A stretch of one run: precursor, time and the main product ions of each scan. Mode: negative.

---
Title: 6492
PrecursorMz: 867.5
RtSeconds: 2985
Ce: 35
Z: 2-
mz_values: [724.8, 753.6, 845.9, 846.6]
intensity_values: [3, 3, 100, 7]

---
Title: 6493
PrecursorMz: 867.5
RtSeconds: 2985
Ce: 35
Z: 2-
mz_values: [724.9, 753.3, 845.9, 846.6]
intensity_values: [2, 3, 100, 18]

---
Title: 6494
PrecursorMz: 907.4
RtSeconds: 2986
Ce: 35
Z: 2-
mz_values: [601.5, 698.1, 713.5, 848.7, 1772.1, 1780.4]
intensity_values: [31, 68, 100, 48, 17, 23]

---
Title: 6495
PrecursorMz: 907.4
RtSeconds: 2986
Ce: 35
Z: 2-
mz_values: [378.3, 397.3, 541.4, 846.6, 853.9, 863.9, 876.3, 883.0, 883.8, 889.4, 1798.9]
intensity_values: [25, 38, 19, 34, 60, 18, 100, 64, 18, 28, 15]

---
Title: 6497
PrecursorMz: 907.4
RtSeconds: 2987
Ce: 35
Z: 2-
mz_values: [753.7, 802.7, 843.3, 883.1, 892.9, 999.8]
intensity_values: [32, 19, 52, 100, 75, 38]

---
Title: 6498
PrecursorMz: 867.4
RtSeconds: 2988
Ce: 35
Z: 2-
mz_values: [753.3, 836.9, 845.9, 846.5, 847.2]
intensity_values: [3, 3, 100, 50, 3]

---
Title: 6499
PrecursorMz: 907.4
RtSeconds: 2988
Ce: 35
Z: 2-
mz_values: [529.0, 584.6, 678.1, 748.2, 817.1, 867.7, 885.0, 889.5, 897.8, 1155.6, 1472.9, 1808.3]
intensity_values: [14, 27, 27, 8, 22, 30, 18, 100, 6, 12, 7, 19]

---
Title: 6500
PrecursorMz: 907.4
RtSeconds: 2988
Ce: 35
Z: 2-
mz_values: [307.4, 331.3, 432.5, 436.0, 489.1, 554.7, 560.4, 630.4, 652.4, 711.8, 780.6, 803.2, 822.4, 838.4, 847.5, 864.6, 865.6, 878.9, 886.6, 889.3, 889.9, 898.9]
intensity_values: [6, 5, 14, 100, 16, 23, 6, 9, 68, 7, 86, 50, 14, 34, 6, 8, 49, 24, 57, 11, 6, 17]

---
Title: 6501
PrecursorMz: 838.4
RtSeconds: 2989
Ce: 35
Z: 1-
mz_values: [308.2, 347.4, 365.3, 405.1, 422.3, 483.4, 489.5, 528.4, 582.4, 627.4, 628.4, 652.5, 665.4, 670.6, 688.5, 707.4, 709.6, 721.4, 732.4, 776.5, 794.5, 820.6]
intensity_values: [8, 4, 100, 13, 5, 3, 78, 21, 8, 8, 11, 24, 4, 4, 19, 10, 6, 4, 33, 17, 11, 9]

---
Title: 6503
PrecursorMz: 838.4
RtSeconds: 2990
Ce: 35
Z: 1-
mz_values: [259.1, 308.2, 361.3, 365.3, 405.2, 453.3, 489.4, 490.4, 528.3, 559.4, 582.5, 627.4, 628.5, 652.5, 670.4, 688.5, 709.5, 732.5, 776.5, 794.6, 820.5, 821.4]
intensity_values: [4, 6, 6, 100, 15, 4, 66, 4, 25, 5, 8, 8, 7, 27, 7, 11, 8, 31, 13, 5, 18, 5]

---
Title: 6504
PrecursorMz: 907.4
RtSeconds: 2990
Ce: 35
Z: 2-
mz_values: [544.2, 697.5, 777.3, 790.1, 801.9, 846.5, 847.8, 867.3, 884.1, 884.8, 889.6, 892.7, 1448.1]
intensity_values: [10, 25, 33, 19, 30, 50, 60, 18, 32, 100, 57, 48, 55]

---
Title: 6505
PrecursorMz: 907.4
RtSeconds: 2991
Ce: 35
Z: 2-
mz_values: [342.3, 419.1, 436.4, 470.5, 489.5, 547.3, 569.2, 599.3, 630.5, 637.4, 652.4, 701.1, 780.4, 803.5, 815.8, 825.2, 844.6, 884.5, 890.0, 890.8, 891.8, 899.2]
intensity_values: [31, 25, 13, 64, 18, 37, 21, 11, 21, 17, 100, 81, 55, 30, 60, 17, 15, 49, 21, 21, 36, 40]

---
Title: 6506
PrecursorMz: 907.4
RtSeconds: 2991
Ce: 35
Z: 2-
mz_values: [837.2, 846.1, 853.5, 861.5, 889.6, 1075.8, 1252.9, 1674.8, 1689.3, 1804.2]
intensity_values: [66, 26, 95, 41, 22, 100, 75, 24, 30, 82]

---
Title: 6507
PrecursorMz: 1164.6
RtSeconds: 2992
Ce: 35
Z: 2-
mz_values: [1120.9, 1142.8]
intensity_values: [39, 100]

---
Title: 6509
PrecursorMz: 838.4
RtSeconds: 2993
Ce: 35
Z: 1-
mz_values: [259.2, 308.2, 326.2, 365.3, 366.4, 405.2, 422.3, 489.4, 528.3, 559.4, 582.6, 627.4, 628.4, 652.5, 670.4, 688.5, 707.4, 709.6, 732.4, 776.5, 794.5, 820.5]
intensity_values: [6, 5, 6, 100, 4, 13, 4, 66, 15, 3, 7, 12, 5, 21, 3, 9, 6, 8, 31, 17, 7, 10]

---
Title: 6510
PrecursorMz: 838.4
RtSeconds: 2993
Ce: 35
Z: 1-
mz_values: [259.2, 308.3, 326.3, 365.2, 366.3, 405.1, 489.4, 490.4, 528.3, 529.3, 582.4, 627.3, 628.4, 652.4, 653.4, 688.5, 709.4, 732.5, 733.5, 776.6, 794.4, 820.4]
intensity_values: [5, 9, 5, 100, 17, 14, 65, 10, 19, 7, 6, 7, 5, 23, 7, 8, 8, 20, 8, 11, 10, 12]

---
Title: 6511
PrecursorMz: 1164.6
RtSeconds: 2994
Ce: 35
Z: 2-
mz_values: [1120.8, 1142.8]
intensity_values: [41, 100]

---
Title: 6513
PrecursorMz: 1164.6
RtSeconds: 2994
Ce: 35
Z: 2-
mz_values: [1120.6, 1121.3, 1143.0]
intensity_values: [13, 24, 100]

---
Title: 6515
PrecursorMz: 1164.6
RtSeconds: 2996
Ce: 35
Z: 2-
mz_values: [1120.9, 1142.8]
intensity_values: [42, 100]

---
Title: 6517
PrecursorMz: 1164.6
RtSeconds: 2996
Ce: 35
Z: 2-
mz_values: [1120.9, 1121.7, 1142.9]
intensity_values: [28, 5, 100]

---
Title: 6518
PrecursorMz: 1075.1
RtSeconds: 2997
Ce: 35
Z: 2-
mz_values: [922.3, 969.3, 1001.0, 1019.7, 1030.5, 1038.2, 1043.9, 1666.6, 1760.9, 1923.7, 1954.0, 1961.0, 1961.9, 1970.9, 1975.4, 1986.4, 1987.0, 1988.4, 1991.4, 1993.4, 1994.6]
intensity_values: [7, 10, 8, 10, 9, 12, 3, 2, 5, 3, 2, 4, 4, 2, 4, 2, 4, 24, 100, 16, 6]

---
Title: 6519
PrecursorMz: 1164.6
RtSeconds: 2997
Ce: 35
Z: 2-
mz_values: [1120.6, 1142.6]
intensity_values: [49, 100]

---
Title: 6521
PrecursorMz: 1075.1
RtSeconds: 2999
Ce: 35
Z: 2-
mz_values: [729.7, 952.7, 1036.9, 1038.8, 1045.9, 1054.1, 1057.4, 1170.7, 1852.2, 1944.8, 1955.5, 1967.7, 1972.3, 1979.9, 1982.3, 1991.2, 1994.3, 2000.0]
intensity_values: [48, 21, 69, 39, 39, 100, 85, 64, 37, 40, 62, 88, 16, 37, 98, 28, 19, 8]

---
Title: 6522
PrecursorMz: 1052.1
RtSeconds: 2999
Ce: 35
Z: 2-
mz_values: [439.4, 683.6, 729.5, 740.4, 767.4, 784.9, 793.7, 832.3, 849.2, 880.4, 889.3, 1030.9, 1031.5, 1032.3, 1043.9, 1321.7, 1322.6, 1458.8, 1569.9, 1570.9, 1664.9, 1665.9]
intensity_values: [12, 12, 12, 17, 30, 16, 42, 17, 14, 29, 100, 13, 82, 16, 43, 20, 12, 14, 27, 21, 23, 15]

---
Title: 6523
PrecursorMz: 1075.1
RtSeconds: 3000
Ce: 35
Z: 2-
mz_values: [1957.6, 1987.2]
intensity_values: [100, 65]

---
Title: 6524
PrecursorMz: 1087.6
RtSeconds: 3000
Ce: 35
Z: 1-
mz_values: [381.4, 625.4, 657.4, 705.5, 788.5, 829.6, 859.7, 887.6, 926.6, 956.5, 981.6, 1000.6, 1008.4, 1038.1, 1057.6, 1069.7, 1070.9]
intensity_values: [22, 73, 5, 5, 20, 6, 4, 13, 3, 9, 6, 2, 4, 3, 100, 54, 3]

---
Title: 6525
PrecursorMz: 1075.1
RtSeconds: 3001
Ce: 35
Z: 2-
mz_values: [573.0, 777.7, 930.5, 1009.6, 1045.4, 1057.6, 1058.3, 1149.7, 1713.8, 1733.7, 1847.3, 1888.9, 1935.5, 1950.1, 1971.6, 1975.0, 1979.6, 1989.0, 1992.7, 1994.1, 1997.4]
intensity_values: [15, 12, 44, 32, 80, 63, 9, 19, 100, 12, 81, 11, 31, 22, 20, 24, 39, 48, 10, 15, 15]

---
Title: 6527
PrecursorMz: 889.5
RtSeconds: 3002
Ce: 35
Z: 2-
mz_values: [867.5]
intensity_values: [100]

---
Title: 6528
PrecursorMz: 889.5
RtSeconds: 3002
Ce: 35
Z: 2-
mz_values: [867.7]
intensity_values: [100]

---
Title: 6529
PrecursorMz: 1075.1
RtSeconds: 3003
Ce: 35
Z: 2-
mz_values: [830.9, 923.0, 985.6, 1826.7, 1917.1, 1930.3, 1942.3, 1953.9, 1970.4, 1974.0, 1985.6, 1999.6]
intensity_values: [4, 5, 8, 5, 6, 4, 4, 2, 3, 2, 3, 100]

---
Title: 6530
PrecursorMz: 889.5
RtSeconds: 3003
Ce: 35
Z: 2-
mz_values: [867.6, 868.2]
intensity_values: [54, 100]

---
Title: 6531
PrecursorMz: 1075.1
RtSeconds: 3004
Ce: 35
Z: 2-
mz_values: [420.7, 571.6, 933.8, 976.2, 1021.9, 1028.5, 1030.8, 1036.3, 1038.1, 1043.3, 1044.5, 1052.7, 1056.9, 1058.5, 1849.3, 1861.1, 1925.6, 1958.0, 1973.4, 1986.8, 1987.6, 1998.4]
intensity_values: [60, 73, 58, 36, 16, 32, 17, 45, 25, 78, 12, 100, 66, 17, 14, 18, 14, 50, 21, 24, 49, 9]

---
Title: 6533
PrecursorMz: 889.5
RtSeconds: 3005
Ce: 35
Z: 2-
mz_values: [867.7]
intensity_values: [100]

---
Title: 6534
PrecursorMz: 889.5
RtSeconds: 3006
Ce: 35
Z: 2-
mz_values: [867.5]
intensity_values: [100]

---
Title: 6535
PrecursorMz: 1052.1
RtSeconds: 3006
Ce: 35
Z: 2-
mz_values: [439.4, 683.6, 758.6, 767.2, 776.1, 784.8, 793.5, 794.2, 849.5, 880.1, 889.3, 985.2, 1031.5, 1032.2, 1043.7, 1321.8, 1459.8, 1569.9, 1570.9, 1664.9, 1665.8, 1988.0]
intensity_values: [19, 10, 10, 12, 12, 33, 20, 11, 16, 23, 100, 10, 85, 21, 35, 19, 10, 34, 14, 19, 19, 12]

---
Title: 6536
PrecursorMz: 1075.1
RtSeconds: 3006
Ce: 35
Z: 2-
mz_values: [324.4, 801.5, 810.5, 1006.7, 1026.9, 1035.6, 1041.2, 1045.3, 1056.3, 1245.9, 1669.9, 1939.2, 1941.5, 1948.9, 1962.1, 1963.2, 1971.2, 1976.3, 1981.3, 1990.7, 1992.8, 1997.7]
intensity_values: [16, 58, 17, 95, 64, 55, 20, 81, 21, 25, 12, 10, 32, 28, 36, 39, 36, 32, 44, 100, 16, 14]

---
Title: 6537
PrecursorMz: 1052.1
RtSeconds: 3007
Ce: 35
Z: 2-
mz_values: [439.4, 683.6, 740.6, 746.0, 767.3, 784.9, 793.7, 849.2, 857.7, 879.8, 880.6, 889.1, 889.8, 985.3, 1031.4, 1043.8, 1321.8, 1420.7, 1458.8, 1570.0, 1570.9, 1664.8]
intensity_values: [18, 24, 14, 13, 13, 45, 43, 26, 15, 20, 45, 100, 19, 33, 100, 12, 26, 12, 12, 36, 25, 33]

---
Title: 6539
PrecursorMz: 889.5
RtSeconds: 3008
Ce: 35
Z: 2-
mz_values: [867.7]
intensity_values: [100]

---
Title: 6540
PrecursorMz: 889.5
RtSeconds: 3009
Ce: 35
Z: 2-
mz_values: [867.5]
intensity_values: [100]

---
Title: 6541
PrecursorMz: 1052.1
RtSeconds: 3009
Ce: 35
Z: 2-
mz_values: [439.5, 683.7, 763.3, 767.3, 784.9, 793.9, 823.2, 832.0, 841.2, 849.6, 868.5, 880.0, 881.0, 889.4, 993.9, 1031.4, 1043.9, 1321.7, 1569.8, 1571.0, 1665.0, 1665.9]
intensity_values: [25, 11, 10, 25, 19, 16, 11, 11, 13, 14, 13, 11, 27, 80, 12, 100, 25, 15, 22, 15, 20, 14]

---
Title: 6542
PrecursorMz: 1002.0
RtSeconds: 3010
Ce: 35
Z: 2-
mz_values: [980.3]
intensity_values: [100]

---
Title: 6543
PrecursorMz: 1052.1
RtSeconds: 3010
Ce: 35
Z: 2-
mz_values: [439.3, 683.5, 727.7, 729.1, 767.2, 784.5, 785.4, 793.6, 849.2, 880.1, 889.2, 954.6, 993.6, 1029.4, 1031.3, 1043.5, 1322.7, 1363.7, 1527.8, 1569.9, 1664.6, 1999.2]
intensity_values: [16, 22, 15, 15, 52, 71, 30, 46, 21, 34, 100, 13, 26, 19, 80, 25, 22, 20, 15, 26, 18, 45]

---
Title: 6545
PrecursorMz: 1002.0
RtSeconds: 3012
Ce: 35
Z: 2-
mz_values: [980.3, 1919.6, 1965.7]
intensity_values: [100, 8, 19]

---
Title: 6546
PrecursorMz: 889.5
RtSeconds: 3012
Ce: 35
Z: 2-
mz_values: [859.3, 867.9, 868.5]
intensity_values: [3, 100, 45]

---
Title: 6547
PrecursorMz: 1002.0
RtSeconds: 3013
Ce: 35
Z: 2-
mz_values: [980.0]
intensity_values: [100]

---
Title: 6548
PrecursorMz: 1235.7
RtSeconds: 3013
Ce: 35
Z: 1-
mz_values: [390.4, 408.2, 455.5, 555.1, 734.9, 869.2, 893.4, 894.4, 987.7, 1037.3, 1060.6, 1061.2, 1074.7, 1092.7, 1104.5, 1173.9, 1186.2, 1195.7, 1211.8, 1217.7, 1224.9]
intensity_values: [8, 7, 8, 2, 5, 3, 16, 5, 3, 3, 9, 5, 3, 3, 26, 7, 4, 3, 9, 100, 3]

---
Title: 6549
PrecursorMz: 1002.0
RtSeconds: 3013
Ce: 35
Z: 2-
mz_values: [980.7]
intensity_values: [100]

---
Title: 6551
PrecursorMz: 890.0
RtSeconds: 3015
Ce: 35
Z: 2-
mz_values: [837.2, 868.2]
intensity_values: [2, 100]

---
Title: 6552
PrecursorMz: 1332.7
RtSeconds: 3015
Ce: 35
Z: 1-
mz_values: [1270.6, 1288.6]
intensity_values: [5, 100]

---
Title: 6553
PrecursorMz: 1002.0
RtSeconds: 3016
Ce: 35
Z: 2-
mz_values: [980.3, 1990.0]
intensity_values: [100, 3]

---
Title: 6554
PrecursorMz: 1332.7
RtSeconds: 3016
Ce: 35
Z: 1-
mz_values: [1270.7, 1271.6, 1288.7, 1289.6]
intensity_values: [6, 6, 100, 55]

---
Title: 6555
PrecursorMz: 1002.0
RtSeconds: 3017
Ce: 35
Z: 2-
mz_values: [980.2]
intensity_values: [100]

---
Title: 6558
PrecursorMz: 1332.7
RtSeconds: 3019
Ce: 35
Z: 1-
mz_values: [1270.6, 1288.6]
intensity_values: [5, 100]

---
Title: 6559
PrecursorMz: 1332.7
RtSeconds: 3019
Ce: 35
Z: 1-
mz_values: [1270.6, 1271.7, 1288.6, 1289.6]
intensity_values: [6, 4, 100, 67]

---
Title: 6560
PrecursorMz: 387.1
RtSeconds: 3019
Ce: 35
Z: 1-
mz_values: [161.0, 297.3, 341.2, 343.1, 351.3, 369.1]
intensity_values: [2, 3, 100, 4, 3, 7]

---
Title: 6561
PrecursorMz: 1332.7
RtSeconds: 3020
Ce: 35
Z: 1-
mz_values: [968.5, 1271.7, 1289.6, 1290.6, 1315.7]
intensity_values: [2, 4, 100, 40, 2]

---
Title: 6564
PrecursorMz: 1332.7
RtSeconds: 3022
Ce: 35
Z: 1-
mz_values: [967.6, 1270.6, 1288.6]
intensity_values: [3, 6, 100]

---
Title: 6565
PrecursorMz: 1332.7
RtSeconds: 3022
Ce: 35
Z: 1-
mz_values: [967.6, 1270.6, 1271.6, 1288.6, 1289.6]
intensity_values: [2, 6, 4, 100, 59]

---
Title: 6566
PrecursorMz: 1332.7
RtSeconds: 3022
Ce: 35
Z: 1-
mz_values: [1271.6, 1272.7, 1289.6, 1290.6, 1316.6]
intensity_values: [7, 5, 100, 59, 2]

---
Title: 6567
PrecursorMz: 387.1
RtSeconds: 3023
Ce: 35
mz_values: [341.1, 351.2, 369.3]
intensity_values: [100, 2, 4]

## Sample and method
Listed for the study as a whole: food metagenome, blank sample
MS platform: LTQ-FT (Thermo Fisher Scientific)
Sample: food: Lactic acid bacteria beverages; organism: food metagenome
Study: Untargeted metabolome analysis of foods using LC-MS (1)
